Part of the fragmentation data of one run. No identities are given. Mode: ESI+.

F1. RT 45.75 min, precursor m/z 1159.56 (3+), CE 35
1338.2743 5
1373.7211 7
1631.3577 8
1921.7831 5
1938.9747 17
1969.4625 5
1970.5546 4
1985.0077 26
1993.6610 12
1997.9371 100

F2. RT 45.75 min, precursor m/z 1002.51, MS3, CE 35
512.2768 23
595.3144 30
724.4130 47
742.4520 24
843.3547 19
853.3646 46
871.4692 100
956.4590 18
966.4993 19
984.5177 30

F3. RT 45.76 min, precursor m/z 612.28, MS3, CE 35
384.2640 26
436.3652 22
464.2208 28
480.2336 22
482.2504 48
499.5038 32
567.3854 28
577.3915 24
594.5009 40
595.2715 100

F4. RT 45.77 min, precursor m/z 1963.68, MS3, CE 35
1827.7739 100
1831.4438 79
1837.8804 50
1872.3335 94
1874.5098 59
1901.5918 81
1913.0989 87
1926.7283 86
1957.5811 37
1959.7424 48

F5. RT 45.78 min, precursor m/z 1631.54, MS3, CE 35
601.9826 21
647.3021 60
941.2302 20
1261.3164 100
1478.0156 14
1495.0038 38
1519.1647 24
1585.2965 21

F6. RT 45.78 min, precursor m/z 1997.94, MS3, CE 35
1806.8945 10
1817.1970 19
1865.4346 13
1914.7500 65
1922.9507 26
1937.6292 21
1964.3647 56
1988.0691 23
1990.2854 100
1994.3210 36

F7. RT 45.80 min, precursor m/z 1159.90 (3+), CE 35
1245.7080 31
1338.2113 40
1373.6532 38
1451.4032 51
1631.4305 81
1798.6125 26
1871.2982 21
1969.6775 100
1972.3151 46
1991.1190 19

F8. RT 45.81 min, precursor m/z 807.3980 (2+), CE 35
612.3495 72
613.3403 61
708.1105 12
793.4724 16
959.4687 11
969.8157 8
1002.5828 100
1003.5623 85
1172.3700 20
1173.7070 17

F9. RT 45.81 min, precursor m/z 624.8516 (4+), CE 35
680.4929 58
737.4702 15
760.7623 100
774.9993 41
784.4768 96
785.2792 14
790.3062 39
795.6208 15
1974.7394 47
1996.8303 38

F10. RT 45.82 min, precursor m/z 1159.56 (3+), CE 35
1631.2213 42
1862.1945 49
1886.6569 36
1935.1937 43
1949.8380 93
1965.5364 42
1989.0763 100
1991.5939 41
1992.7670 30
1993.7142 88

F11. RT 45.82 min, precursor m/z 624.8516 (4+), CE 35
680.5742 72
760.8725 100
775.1862 48
784.2429 69
785.1060 33
790.0061 68
790.8176 30
1910.6766 52
1986.1410 21
1996.0455 16

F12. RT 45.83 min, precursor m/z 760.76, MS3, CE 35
592.9088 30
609.7067 24
617.4518 61
656.6808 48
657.4430 26
679.9006 44
684.4541 53
718.3484 44
751.4120 100
752.1451 69

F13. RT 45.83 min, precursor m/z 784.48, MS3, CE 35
641.9435 7
674.9012 4
680.4077 21
735.2734 5
760.7504 42
761.4987 4
764.8475 7
769.6217 4
775.1320 100
775.8413 22

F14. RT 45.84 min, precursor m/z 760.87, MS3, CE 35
613.7002 18
622.2817 23
648.1630 33
680.3939 53
708.0530 25
711.7008 48
723.6796 16
746.3378 14
748.8401 14
751.5219 100

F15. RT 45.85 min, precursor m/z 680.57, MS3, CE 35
488.4487 7
627.6618 21
632.7470 8
641.8386 36
647.2177 15
650.3193 8
656.3212 100
657.0035 15
659.9446 9
664.2340 28

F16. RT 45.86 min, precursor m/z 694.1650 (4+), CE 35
633.4013 23
654.7880 8
661.8903 24
838.6323 5
844.2447 89
881.9238 100
1932.1467 4
1966.3888 6
1969.0992 5
1986.7551 4

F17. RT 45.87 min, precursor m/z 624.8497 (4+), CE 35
680.4756 44
760.9108 67
775.1295 35
775.8419 16
784.4246 70
790.0018 30
790.8439 25
1886.3136 14
1979.3972 15
1998.3948 100

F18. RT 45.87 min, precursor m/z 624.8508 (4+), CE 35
680.4891 73
760.5490 45
761.2258 74
775.2031 81
784.5340 100
790.3935 65
795.4480 32
1961.3260 88
1992.9484 36
1994.1788 47

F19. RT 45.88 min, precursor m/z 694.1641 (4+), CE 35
633.2224 7
633.8353 10
661.8166 25
839.2864 6
844.3973 60
882.0264 59
1951.9094 7
1978.4598 9
1996.7609 100
1997.6530 6

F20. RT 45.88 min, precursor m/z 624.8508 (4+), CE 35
680.5091 37
760.9429 47
775.2320 39
784.5503 100
790.2994 23
790.9097 27
1846.3519 23
1877.9442 22
1952.3187 26
1994.5704 17

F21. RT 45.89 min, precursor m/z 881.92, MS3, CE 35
300.1359 30
749.1748 60
782.6440 28
810.3226 48
828.7899 22
832.6514 21
844.1664 100
844.8567 23
861.1704 34
867.0095 32

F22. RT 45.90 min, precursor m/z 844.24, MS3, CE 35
768.6004 29
774.1714 51
777.3695 31
800.2288 29
806.4478 68
811.3245 35
812.3665 33
829.2327 44
831.1426 69
834.8704 100

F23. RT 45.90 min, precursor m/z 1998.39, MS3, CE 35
1893.3113 16
1901.0696 11
1913.9399 10
1936.4246 10
1957.7195 100
1990.6064 67
1991.7117 19
1992.8728 35
1994.7585 54
1995.9250 76

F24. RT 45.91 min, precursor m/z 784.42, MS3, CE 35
675.2650 16
680.6194 11
681.2380 18
726.6498 12
746.4841 12
754.9455 17
760.6861 39
769.8239 12
775.1470 100
775.7827 53

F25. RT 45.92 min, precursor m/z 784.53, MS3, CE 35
627.0677 17
674.4670 25
680.1865 60
741.3931 18
754.7986 46
761.1527 46
763.8233 19
769.8592 27
774.9839 100
775.7466 65

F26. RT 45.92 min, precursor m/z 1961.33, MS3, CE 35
1720.4639 74
1827.9851 48
1868.8779 28
1883.2881 30
1888.6411 100
1894.5000 29
1924.1423 31
1926.2527 64
1944.4622 84
1955.7769 72

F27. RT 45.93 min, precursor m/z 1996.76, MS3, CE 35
1885.7397 36
1911.9417 45
1929.6462 100
1950.9656 62
1962.5037 55
1966.9224 76
1978.5835 44
1981.8088 13
1986.0483 15
1990.1628 62

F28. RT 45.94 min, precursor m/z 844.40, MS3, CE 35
783.0197 39
800.7385 36
806.3413 84
807.1672 34
810.0427 54
810.6772 67
828.6808 52
831.1376 39
832.0025 92
834.7647 100

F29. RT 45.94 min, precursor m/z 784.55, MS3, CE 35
642.3536 11
674.6258 21
680.0737 35
680.8571 46
752.0474 8
760.9189 30
761.9399 8
770.0258 8
775.0834 100
775.7252 7

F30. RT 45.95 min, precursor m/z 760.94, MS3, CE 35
230.4717 18
360.4933 21
605.1733 17
636.5626 42
641.7791 25
648.9728 39
680.5230 42
717.9804 85
745.9368 25
751.6253 100

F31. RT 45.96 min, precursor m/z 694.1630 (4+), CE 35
632.7325 5
633.5220 14
654.6562 10
661.7283 20
839.0858 7
844.2461 86
881.9399 100
1919.4740 4
1973.6711 4
1994.2628 43

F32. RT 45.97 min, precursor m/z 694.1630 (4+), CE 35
633.5405 17
654.8173 7
661.5363 13
662.1486 10
839.1554 6
844.3793 82
881.5283 13
882.1431 100
1960.1693 6
1996.0553 4

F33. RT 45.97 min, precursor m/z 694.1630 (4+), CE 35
633.4354 22
661.5828 24
838.6752 9
844.1378 100
881.8117 92
882.5307 11
1890.6718 12
1983.1052 79
1992.9374 25
1995.3766 8

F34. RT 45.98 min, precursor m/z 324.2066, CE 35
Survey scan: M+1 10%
212.0583 2
268.1535 100

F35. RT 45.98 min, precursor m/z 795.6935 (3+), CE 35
760.6741 16
849.2454 17
1140.6580 36
1821.9742 23
1960.0555 20
1966.6295 100
1988.4075 47
1997.4119 40
1998.6761 18
1999.7303 15

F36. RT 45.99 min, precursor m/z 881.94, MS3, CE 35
760.9924 37
807.0637 49
814.4523 48
815.5784 95
820.2747 39
835.4435 47
844.2892 100
858.5939 57
861.1368 67
872.4877 47

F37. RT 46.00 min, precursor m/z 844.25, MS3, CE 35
706.5822 32
760.4705 41
761.6515 61
783.1990 72
806.3713 56
810.6813 43
828.9501 65
832.3609 100
834.5464 31
835.1985 49

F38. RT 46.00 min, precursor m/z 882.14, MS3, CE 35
750.0974 18
781.9108 23
835.0538 20
837.9241 53
843.9603 100
844.7993 56
861.7416 29
866.5827 31
869.7910 21
873.0599 19

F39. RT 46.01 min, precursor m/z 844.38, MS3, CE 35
711.1771 63
744.4964 50
777.3643 43
801.0196 40
806.5498 100
810.0203 42
815.0857 44
828.9604 39
831.6309 40
835.7486 72

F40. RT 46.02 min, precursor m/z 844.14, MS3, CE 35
669.6471 43
711.2739 41
753.2923 48
761.1887 31
762.5870 26
782.7143 27
806.6395 100
828.6724 63
829.3975 27
830.7621 27

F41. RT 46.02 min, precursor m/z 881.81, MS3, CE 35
484.3025 13
670.7774 13
744.8214 16
776.0886 100
809.9876 45
838.2574 22
843.9894 89
854.5612 27
861.0406 50
866.8051 46

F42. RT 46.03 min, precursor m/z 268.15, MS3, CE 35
212.1399 100
252.1214 4

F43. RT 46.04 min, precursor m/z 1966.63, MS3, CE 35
1767.1455 59
1863.8691 100
1865.7012 17
1886.6067 31
1905.6821 87
1906.9275 14
1908.3623 32
1926.0081 12
1937.5876 89
1954.7400 12

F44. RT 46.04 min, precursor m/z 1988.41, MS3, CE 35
1886.5063 13
1893.8218 11
1911.7410 100
1934.2495 7
1948.5452 10
1952.0911 7
1973.0723 24
1978.7466 8
1985.4268 18
1986.6531 11

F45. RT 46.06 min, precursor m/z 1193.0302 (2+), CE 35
1140.5029 100
1393.4635 33
1536.6722 21
1653.4956 19
1906.2386 22
1922.4021 16
1975.4587 37
1977.5090 21
1980.7721 21
1996.9403 27

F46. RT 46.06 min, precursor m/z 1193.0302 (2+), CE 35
1849.0055 11
1915.6901 22
1919.3630 46
1922.0686 11
1930.3947 11
1950.9739 17
1954.2000 50
1967.2000 31
1980.9041 15
1990.9329 100

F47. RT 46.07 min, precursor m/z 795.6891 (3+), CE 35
759.3613 11
760.9460 11
1140.6085 27
1824.9801 10
1907.3431 15
1944.7377 32
1957.1975 15
1962.0270 100
1970.5793 33
1998.0667 16

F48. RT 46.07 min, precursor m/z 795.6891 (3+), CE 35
1140.4990 55
1913.4568 31
1922.4280 28
1940.0519 28
1947.5919 32
1956.6127 100
1961.3978 35
1970.8967 35
1982.0632 61
1983.5067 86

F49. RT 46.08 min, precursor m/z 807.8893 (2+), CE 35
613.4019 30
714.8126 26
739.3698 24
759.5870 22
764.2355 19
771.6644 43
779.7658 22
855.8857 32
1002.4877 100
1227.2485 22

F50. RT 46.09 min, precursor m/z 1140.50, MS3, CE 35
466.6541 39
491.5925 34
528.4329 29
660.1652 79
730.4778 71
771.4916 48
831.3170 100
849.6843 55
887.5963 52
891.3982 98

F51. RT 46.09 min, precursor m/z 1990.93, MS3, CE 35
1853.9153 36
1854.8418 18
1922.6609 64
1956.8518 100
1962.9504 56
1974.0515 27
1975.8743 6
1976.5593 9
1977.3472 78
1988.4216 21

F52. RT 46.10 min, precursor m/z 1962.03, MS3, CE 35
1888.8093 100
1892.5276 33
1900.7385 69
1911.8059 21
1929.1858 27
1933.4006 29
1936.4175 31
1951.5811 17
1952.4656 29
1956.3713 44

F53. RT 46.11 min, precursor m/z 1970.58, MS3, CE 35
1772.7546 56
1868.8594 21
1885.1816 100
1917.4846 32
1924.9651 45
1934.5134 50
1956.4216 49
1957.4402 22
1963.2444 33
1965.9243 19

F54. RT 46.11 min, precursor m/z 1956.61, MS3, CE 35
1685.4016 28
1873.5288 19
1881.2766 43
1921.2576 100
1924.7781 44
1932.2937 18
1934.2241 14
1936.0056 16
1947.1790 56
1949.8528 11

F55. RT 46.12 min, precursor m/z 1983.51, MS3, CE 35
1844.1714 10
1901.4077 12
1911.5188 12
1942.0618 29
1947.4465 22
1955.8274 15
1961.6470 10
1968.2310 57
1970.9915 36
1972.3220 100

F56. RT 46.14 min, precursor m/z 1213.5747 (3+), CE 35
1419.8306 33
1451.3147 36
1455.5923 50
1587.7950 27
1631.4281 76
1905.6438 37
1918.1759 25
1961.9825 23
1977.8805 34
1985.5343 100

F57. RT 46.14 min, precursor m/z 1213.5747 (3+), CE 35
1153.3013 11
1918.4054 6
1931.4006 6
1960.4651 16
1963.0183 11
1980.3844 100
1982.0187 5
1986.6732 6
1989.4767 29
1991.2522 13

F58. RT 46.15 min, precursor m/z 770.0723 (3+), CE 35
724.3831 30
956.4057 55
1025.2419 97
1081.3914 99
1949.3718 28
1960.7711 31
1963.5199 100
1990.9308 69
1995.4686 33
1999.8668 36

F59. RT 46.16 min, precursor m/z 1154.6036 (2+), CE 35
956.5469 29
1081.5760 16
1239.5305 17
1352.6656 32
1793.7946 23
1886.4998 18
1915.3060 42
1969.4730 65
1985.5289 32
1991.3328 100

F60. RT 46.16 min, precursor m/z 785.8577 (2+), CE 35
403.2198 56
684.2656 39
748.1859 58
761.7110 53
768.8293 37
841.3837 81
912.2026 92
969.2868 79
1168.5297 100
1244.1875 40

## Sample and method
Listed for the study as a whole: food metagenome, blank sample
MS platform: LTQ-FT (Thermo Fisher Scientific)
Sample: organism: food metagenome; food: Pork sausage Vienna
Study: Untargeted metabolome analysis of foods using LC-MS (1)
